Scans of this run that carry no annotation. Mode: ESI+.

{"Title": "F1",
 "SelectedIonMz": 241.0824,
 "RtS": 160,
 "peaks": [[139.051, 8.97], [146.040, 12.79], [159.049, 12.60], [161.065, 19.19], [168.053, 25.73], [183.078, 8.77], [190.068, 19.79], [203.074, 11.81], [212.079, 19.79], [241.082, 100.00]]}

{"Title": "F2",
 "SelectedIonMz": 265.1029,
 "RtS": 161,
 "peaks": [[117.073, 11.32], [132.106, 11.32], [180.039, 11.93], [207.042, 11.01], [218.160, 10.40], [241.137, 12.54], [241.992, 9.48], [246.081, 13.15], [252.092, 9.78], [265.105, 100.00]]}

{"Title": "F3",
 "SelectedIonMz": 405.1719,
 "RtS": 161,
 "peaks": [[86.095, 7.26], [116.045, 5.48], [152.068, 9.84], [173.013, 6.45], [177.100, 5.48], [249.119, 7.26], [347.163, 6.45], [373.148, 5.81], [401.074, 5.81], [405.171, 100.00]]}

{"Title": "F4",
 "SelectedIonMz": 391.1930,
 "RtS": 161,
 "peaks": [[84.080, 9.73], [175.068, 8.83], [176.137, 13.12], [181.068, 11.54], [273.127, 10.18], [276.131, 9.95], [360.011, 16.97], [389.157, 10.86], [389.260, 9.28], [391.190, 100.00]]}

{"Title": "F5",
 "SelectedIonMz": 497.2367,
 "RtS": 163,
 "peaks": [[116.071, 4.33], [120.080, 3.78], [257.982, 3.93], [301.115, 6.22], [349.123, 5.90], [437.234, 23.68], [438.232, 5.35], [494.176, 4.01], [495.243, 100.00], [497.236, 71.34]]}

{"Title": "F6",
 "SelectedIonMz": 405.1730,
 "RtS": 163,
 "peaks": [[129.070, 5.93], [237.079, 11.40], [288.132, 5.62], [303.057, 8.06], [319.129, 8.81], [331.115, 6.08], [347.164, 6.08], [381.659, 5.77], [403.183, 5.77], [405.173, 100.00]]}

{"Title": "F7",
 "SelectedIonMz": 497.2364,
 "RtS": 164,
 "peaks": [[437.236, 11.20], [438.240, 2.45], [495.241, 100.00], [497.236, 9.88]]}

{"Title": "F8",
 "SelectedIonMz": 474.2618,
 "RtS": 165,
 "peaks": [[89.059, 65.58], [103.036, 23.25], [131.068, 6.23], [133.084, 45.95], [147.063, 5.99], [177.111, 17.42], [221.138, 6.84], [235.115, 5.95], [459.279, 100.00], [460.284, 13.27]]}

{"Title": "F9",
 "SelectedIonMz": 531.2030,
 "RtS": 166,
 "peaks": [[103.037, 2.21], [181.050, 2.08], [209.070, 1.79], [405.218, 3.11], [473.198, 35.52], [474.199, 5.41], [487.233, 2.53], [528.189, 2.69], [529.253, 1.95], [531.202, 100.00]]}

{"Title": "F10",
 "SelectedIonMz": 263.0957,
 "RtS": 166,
 "peaks": [[146.042, 21.40], [152.060, 10.82], [161.064, 9.47], [168.054, 16.55], [183.078, 9.31], [203.073, 12.41], [212.080, 19.49], [225.090, 12.01], [240.087, 15.83], [263.094, 100.00]]}

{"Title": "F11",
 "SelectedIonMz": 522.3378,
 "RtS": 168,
 "peaks": [[89.059, 44.12], [133.084, 53.52], [177.111, 21.83], [221.138, 5.40], [265.164, 3.57], [503.307, 100.00], [504.309, 22.63], [505.311, 6.06], [520.333, 92.87], [522.337, 4.52]]}

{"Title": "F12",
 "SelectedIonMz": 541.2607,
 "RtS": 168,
 "peaks": [[120.083, 6.38], [147.067, 3.23], [202.092, 3.88], [243.134, 3.37], [254.136, 4.10], [481.254, 8.06], [482.262, 3.96], [539.223, 11.58], [539.268, 72.12], [541.264, 100.00]]}

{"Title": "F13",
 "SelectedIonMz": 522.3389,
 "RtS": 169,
 "peaks": [[87.043, 4.39], [89.059, 54.64], [133.084, 45.34], [134.087, 3.96], [177.111, 22.08], [221.138, 5.69], [503.305, 100.00], [504.308, 19.01], [505.313, 3.87], [520.332, 86.57]]}

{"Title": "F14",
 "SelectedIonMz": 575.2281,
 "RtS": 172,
 "peaks": [[103.040, 1.97], [239.088, 3.21], [517.225, 31.10], [518.226, 5.83], [519.229, 2.53], [531.229, 2.18], [555.226, 3.34], [572.325, 2.90], [573.208, 3.71], [575.229, 100.00]]}

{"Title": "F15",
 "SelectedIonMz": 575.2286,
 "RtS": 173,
 "peaks": [[183.111, 3.21], [210.077, 2.72], [244.153, 3.05], [473.201, 3.49], [517.225, 39.48], [518.227, 6.76], [531.241, 2.72], [571.327, 6.21], [572.322, 26.51], [575.229, 100.00]]}

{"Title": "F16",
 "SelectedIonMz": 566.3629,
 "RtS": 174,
 "peaks": [[89.059, 36.01], [90.062, 3.56], [133.084, 37.55], [177.109, 12.08], [221.138, 3.47], [547.330, 58.89], [548.332, 17.50], [549.333, 5.11], [564.358, 100.00], [566.370, 3.62]]}

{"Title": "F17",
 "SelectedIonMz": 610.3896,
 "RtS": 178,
 "peaks": [[87.043, 3.63], [89.059, 32.15], [133.085, 31.79], [134.088, 3.78], [177.110, 10.74], [221.139, 3.22], [591.358, 38.06], [592.362, 10.35], [608.385, 100.00], [610.389, 6.95]]}

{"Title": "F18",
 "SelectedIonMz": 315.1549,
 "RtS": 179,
 "peaks": [[89.058, 9.03], [129.105, 13.26], [163.026, 11.44], [218.098, 9.03], [233.068, 12.65], [255.084, 12.85], [262.125, 10.24], [293.141, 13.05], [303.109, 9.64], [315.157, 100.00]]}

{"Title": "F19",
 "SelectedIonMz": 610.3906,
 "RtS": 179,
 "peaks": [[87.044, 4.14], [89.059, 30.88], [133.086, 29.22], [177.111, 13.81], [221.137, 5.30], [353.216, 3.43], [591.361, 49.78], [592.366, 14.20], [608.386, 100.00], [610.389, 6.09]]}

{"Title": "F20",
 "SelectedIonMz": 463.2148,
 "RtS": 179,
 "peaks": [[116.067, 7.64], [191.059, 7.46], [200.118, 7.12], [309.132, 10.24], [405.213, 8.33], [443.169, 8.68], [460.197, 13.20], [460.261, 11.11], [461.230, 7.64], [463.210, 100.00]]}

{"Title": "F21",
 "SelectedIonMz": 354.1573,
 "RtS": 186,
 "peaks": [[90.062, 3.81], [103.039, 9.00], [180.065, 4.44], [181.061, 5.18], [182.082, 3.81], [192.101, 3.92], [196.097, 6.24], [206.077, 6.14], [340.204, 4.97], [354.156, 100.00]]}

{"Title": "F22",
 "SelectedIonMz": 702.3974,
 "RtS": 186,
 "peaks": [[108.039, 2.31], [134.089, 2.25], [145.021, 3.22], [189.046, 3.34], [218.086, 2.43], [300.053, 3.04], [331.147, 2.61], [346.148, 2.25], [649.311, 3.10], [702.393, 100.00]]}

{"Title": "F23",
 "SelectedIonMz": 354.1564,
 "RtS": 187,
 "peaks": [[103.035, 7.17], [120.079, 6.44], [133.081, 5.71], [147.061, 5.19], [166.090, 4.98], [169.062, 5.19], [288.794, 4.26], [325.163, 6.34], [351.664, 6.13], [354.157, 100.00]]}

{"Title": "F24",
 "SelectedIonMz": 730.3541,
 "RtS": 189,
 "peaks": [[103.039, 3.15], [613.342, 19.08], [614.344, 4.51], [627.322, 2.26], [671.287, 2.69], [671.346, 54.38], [672.351, 19.21], [673.353, 6.63], [726.400, 3.88], [730.354, 100.00]]}

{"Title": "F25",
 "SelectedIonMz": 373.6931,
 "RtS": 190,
 "peaks": [[103.039, 100.00], [103.074, 17.54], [131.070, 16.75], [147.064, 23.06], [173.078, 28.76], [181.060, 21.33], [195.091, 38.23], [217.107, 19.43], [239.116, 25.12], [261.130, 26.07]]}

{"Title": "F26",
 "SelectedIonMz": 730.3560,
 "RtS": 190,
 "peaks": [[103.039, 3.22], [133.086, 2.06], [174.059, 1.81], [613.339, 14.48], [614.344, 4.70], [671.347, 50.00], [672.352, 15.61], [673.349, 2.52], [727.383, 1.87], [730.356, 100.00]]}

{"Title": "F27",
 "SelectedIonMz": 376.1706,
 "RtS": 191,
 "peaks": [[103.036, 12.26], [133.082, 5.14], [151.067, 3.59], [152.074, 3.81], [177.113, 3.04], [195.091, 3.31], [217.105, 8.45], [239.112, 3.81], [374.158, 3.15], [376.170, 100.00]]}

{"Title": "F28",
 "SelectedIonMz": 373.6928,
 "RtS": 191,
 "peaks": [[89.058, 61.97], [103.039, 100.00], [133.087, 64.38], [144.077, 38.46], [146.042, 40.91], [151.065, 45.34], [173.079, 47.78], [177.112, 38.87], [195.094, 61.16], [239.120, 44.53]]}

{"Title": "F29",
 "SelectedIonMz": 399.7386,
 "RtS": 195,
 "peaks": [[87.044, 16.31], [89.061, 16.31], [103.036, 41.85], [103.075, 25.27], [133.085, 33.96], [146.091, 14.67], [177.110, 20.10], [180.099, 23.91], [207.120, 18.75], [398.183, 100.00]]}

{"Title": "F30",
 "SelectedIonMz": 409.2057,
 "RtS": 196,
 "peaks": [[87.042, 18.52], [89.058, 41.43], [103.038, 100.00], [103.075, 16.09], [133.083, 22.16], [151.068, 32.93], [173.079, 34.13], [207.122, 16.39], [217.105, 31.57], [239.118, 27.17]]}

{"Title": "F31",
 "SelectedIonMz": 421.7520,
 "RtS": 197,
 "peaks": [[89.055, 7.68], [103.037, 12.51], [133.086, 6.10], [146.094, 4.59], [191.089, 6.18], [199.124, 4.99], [221.135, 6.10], [228.061, 3.80], [330.193, 4.20], [420.197, 100.00]]}

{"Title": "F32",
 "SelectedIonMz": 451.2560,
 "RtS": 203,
 "peaks": [[89.056, 31.05], [103.038, 100.00], [103.074, 42.90], [133.085, 44.68], [173.080, 32.54], [177.111, 30.47], [191.092, 50.29], [195.093, 33.72], [217.106, 27.51], [221.140, 28.39]]}

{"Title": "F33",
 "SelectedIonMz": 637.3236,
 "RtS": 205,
 "peaks": [[269.127, 3.83], [271.144, 4.14], [285.159, 6.65], [343.165, 35.82], [344.172, 69.14], [345.175, 13.57], [469.257, 10.07], [512.240, 7.96], [635.303, 5.57], [637.323, 100.00]]}

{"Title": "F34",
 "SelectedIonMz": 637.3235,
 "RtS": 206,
 "peaks": [[271.142, 8.88], [285.158, 7.23], [343.164, 46.61], [344.172, 68.51], [345.172, 13.65], [469.258, 8.84], [470.253, 3.89], [512.240, 10.02], [513.243, 3.91], [637.323, 100.00]]}

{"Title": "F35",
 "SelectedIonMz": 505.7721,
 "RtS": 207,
 "peaks": [[103.037, 100.00], [103.074, 16.80], [133.084, 33.08], [173.080, 21.08], [177.109, 15.49], [195.091, 27.47], [239.122, 18.20], [261.132, 25.90], [503.290, 16.80], [505.773, 40.50]]}

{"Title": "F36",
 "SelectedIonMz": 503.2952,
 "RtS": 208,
 "peaks": [[89.058, 55.22], [103.039, 100.00], [133.085, 74.61], [177.110, 33.25], [195.091, 31.42], [221.136, 39.53], [235.116, 32.47], [494.781, 28.54], [501.252, 38.48], [503.295, 37.43]]}

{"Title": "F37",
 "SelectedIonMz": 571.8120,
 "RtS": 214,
 "peaks": [[89.057, 30.37], [103.038, 65.14], [133.085, 32.20], [177.110, 34.99], [191.086, 12.88], [239.120, 14.70], [261.137, 16.16], [569.321, 21.39], [569.839, 18.23], [571.818, 100.00]]}

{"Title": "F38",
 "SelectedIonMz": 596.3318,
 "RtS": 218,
 "peaks": [[87.040, 28.93], [103.037, 89.65], [177.112, 31.30], [195.089, 32.71], [345.180, 74.12], [468.251, 35.06], [470.265, 38.82], [593.333, 100.00], [593.819, 36.23], [594.334, 95.07]]}

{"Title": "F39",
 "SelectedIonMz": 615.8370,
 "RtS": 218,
 "peaks": [[89.058, 15.81], [103.037, 31.42], [133.085, 19.53], [235.123, 18.73], [261.135, 14.50], [607.327, 15.31], [607.823, 12.99], [613.359, 42.80], [613.859, 14.81], [615.839, 100.00]]}

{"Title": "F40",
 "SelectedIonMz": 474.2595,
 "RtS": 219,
 "peaks": [[89.058, 5.27], [166.087, 3.99], [180.101, 100.00], [181.103, 13.84], [303.167, 5.16], [305.183, 11.29], [347.157, 6.82], [472.240, 7.99], [472.371, 3.67], [474.258, 23.43]]}

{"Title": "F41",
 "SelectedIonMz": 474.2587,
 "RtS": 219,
 "peaks": [[177.110, 6.02], [180.101, 100.00], [181.103, 12.09], [305.183, 15.22], [306.185, 5.05], [347.157, 7.93], [471.306, 4.35], [472.242, 13.76], [472.339, 3.84], [474.259, 37.43]]}

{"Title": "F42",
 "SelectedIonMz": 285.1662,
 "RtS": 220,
 "peaks": [[84.091, 6.10], [131.000, 7.81], [141.085, 12.93], [145.087, 7.32], [161.089, 6.59], [166.086, 7.56], [235.101, 6.83], [238.142, 8.29], [267.128, 7.32], [285.165, 100.00]]}

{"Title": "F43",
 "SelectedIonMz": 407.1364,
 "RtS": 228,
 "peaks": [[81.071, 13.45], [229.159, 12.87], [230.032, 14.92], [258.029, 45.31], [260.019, 19.30], [286.025, 100.00], [288.022, 28.66], [318.051, 27.20], [320.053, 18.71], [405.118, 13.75]]}

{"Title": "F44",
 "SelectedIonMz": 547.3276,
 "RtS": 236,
 "peaks": [[213.135, 18.18], [225.137, 20.67], [272.148, 21.48], [297.159, 25.46], [298.165, 67.09], [299.169, 29.25], [422.243, 54.20], [423.245, 19.84], [545.310, 25.12], [547.328, 100.00]]}

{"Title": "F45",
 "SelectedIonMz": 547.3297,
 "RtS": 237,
 "peaks": [[213.138, 10.50], [272.150, 23.74], [273.156, 8.93], [297.157, 21.09], [298.166, 36.21], [299.167, 15.89], [422.242, 47.09], [423.242, 14.72], [545.314, 13.84], [547.329, 100.00]]}

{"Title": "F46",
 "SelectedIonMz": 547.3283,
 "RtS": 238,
 "peaks": [[225.136, 20.65], [272.150, 27.03], [297.161, 23.23], [298.167, 50.93], [299.170, 12.90], [420.225, 13.32], [422.239, 29.61], [423.253, 14.54], [545.315, 42.94], [547.329, 100.00]]}

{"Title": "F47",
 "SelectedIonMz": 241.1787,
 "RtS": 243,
 "peaks": [[81.069, 19.48], [83.083, 23.24], [97.101, 20.06], [121.100, 23.62], [137.131, 18.90], [163.147, 98.14], [179.143, 18.71], [181.158, 100.00], [223.168, 39.92], [241.176, 83.79]]}

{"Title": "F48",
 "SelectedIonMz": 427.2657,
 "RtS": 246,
 "peaks": [[117.092, 4.39], [213.052, 4.67], [222.099, 3.57], [247.171, 3.66], [311.186, 4.39], [365.128, 4.30], [395.236, 3.84], [425.188, 3.48], [425.243, 12.45], [427.264, 100.00]]}

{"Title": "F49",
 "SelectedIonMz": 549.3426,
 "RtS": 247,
 "peaks": [[241.172, 11.25], [271.141, 9.36], [299.173, 51.95], [300.181, 100.00], [301.185, 22.92], [422.241, 10.62], [424.259, 20.61], [425.269, 14.93], [547.327, 40.89], [549.344, 88.23]]}

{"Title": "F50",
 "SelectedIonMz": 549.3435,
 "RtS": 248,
 "peaks": [[249.112, 5.58], [255.187, 6.04], [299.172, 35.82], [300.181, 76.07], [301.187, 19.08], [424.258, 8.76], [425.261, 5.71], [426.270, 11.36], [547.361, 7.72], [549.344, 100.00]]}

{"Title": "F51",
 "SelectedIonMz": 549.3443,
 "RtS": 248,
 "peaks": [[226.142, 8.55], [271.140, 10.53], [299.176, 87.79], [300.181, 100.00], [301.186, 42.97], [302.190, 7.09], [425.266, 16.27], [426.270, 22.00], [547.331, 10.42], [549.343, 79.69]]}

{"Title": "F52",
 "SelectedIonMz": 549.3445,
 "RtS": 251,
 "peaks": [[241.167, 9.11], [285.154, 12.18], [299.175, 59.91], [300.182, 100.00], [301.189, 36.43], [302.190, 7.72], [425.268, 7.62], [426.275, 18.42], [547.330, 10.30], [549.341, 98.44]]}

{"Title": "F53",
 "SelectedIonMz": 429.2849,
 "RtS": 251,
 "peaks": [[108.080, 11.29], [142.074, 16.46], [172.118, 11.29], [197.116, 9.68], [211.149, 9.68], [289.160, 11.29], [301.141, 11.94], [357.215, 10.97], [427.268, 10.64], [429.279, 100.00]]}

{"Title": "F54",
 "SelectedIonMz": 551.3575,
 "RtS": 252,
 "peaks": [[241.168, 15.45], [299.174, 48.93], [300.182, 90.04], [301.148, 9.41], [301.187, 25.76], [424.259, 13.77], [425.270, 19.59], [426.273, 14.56], [549.347, 100.00], [551.356, 25.32]]}

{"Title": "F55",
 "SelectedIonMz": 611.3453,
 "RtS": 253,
 "peaks": [[150.089, 41.75], [166.088, 11.84], [168.101, 92.82], [180.102, 31.93], [233.164, 22.12], [275.173, 34.57], [291.164, 12.15], [293.185, 100.00], [609.321, 17.60], [611.346, 59.03]]}

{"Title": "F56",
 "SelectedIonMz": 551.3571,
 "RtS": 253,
 "peaks": [[271.140, 9.92], [299.177, 53.12], [300.181, 75.93], [301.189, 64.99], [302.192, 11.38], [424.259, 22.40], [425.262, 29.79], [426.274, 27.61], [549.344, 100.00], [551.358, 48.44]]}

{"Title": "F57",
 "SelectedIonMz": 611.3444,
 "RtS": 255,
 "peaks": [[150.091, 40.21], [168.100, 72.27], [180.100, 8.48], [275.174, 23.24], [276.171, 8.15], [293.185, 100.00], [294.187, 18.52], [301.152, 12.48], [609.322, 9.22], [611.346, 77.73]]}

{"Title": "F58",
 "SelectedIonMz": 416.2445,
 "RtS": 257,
 "peaks": [[93.069, 63.48], [126.129, 69.24], [163.144, 63.48], [211.149, 92.29], [230.118, 92.29], [232.140, 76.90], [289.171, 71.14], [356.181, 100.00], [396.211, 69.24], [414.341, 82.71]]}

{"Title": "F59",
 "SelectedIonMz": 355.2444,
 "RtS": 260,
 "peaks": [[126.088, 12.37], [181.137, 8.69], [230.878, 9.74], [277.104, 7.89], [284.114, 10.00], [313.056, 8.16], [336.254, 12.10], [337.682, 9.74], [353.237, 12.89], [355.243, 100.00]]}

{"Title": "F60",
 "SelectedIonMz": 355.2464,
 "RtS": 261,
 "peaks": [[86.093, 8.02], [157.099, 7.75], [190.083, 10.16], [310.146, 10.16], [319.202, 9.63], [322.268, 8.02], [322.682, 9.09], [325.811, 8.83], [353.222, 13.64], [355.246, 100.00]]}

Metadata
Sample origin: Homo sapiens
Acquired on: maXis impact HD
Extract: 90% ethanol-water
Material: stool (fecal swab)
Method: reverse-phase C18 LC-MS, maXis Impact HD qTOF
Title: American Gut Phase 1 - Metabolomics
Keywords: human, stool, fecal, metabolome
MassIVE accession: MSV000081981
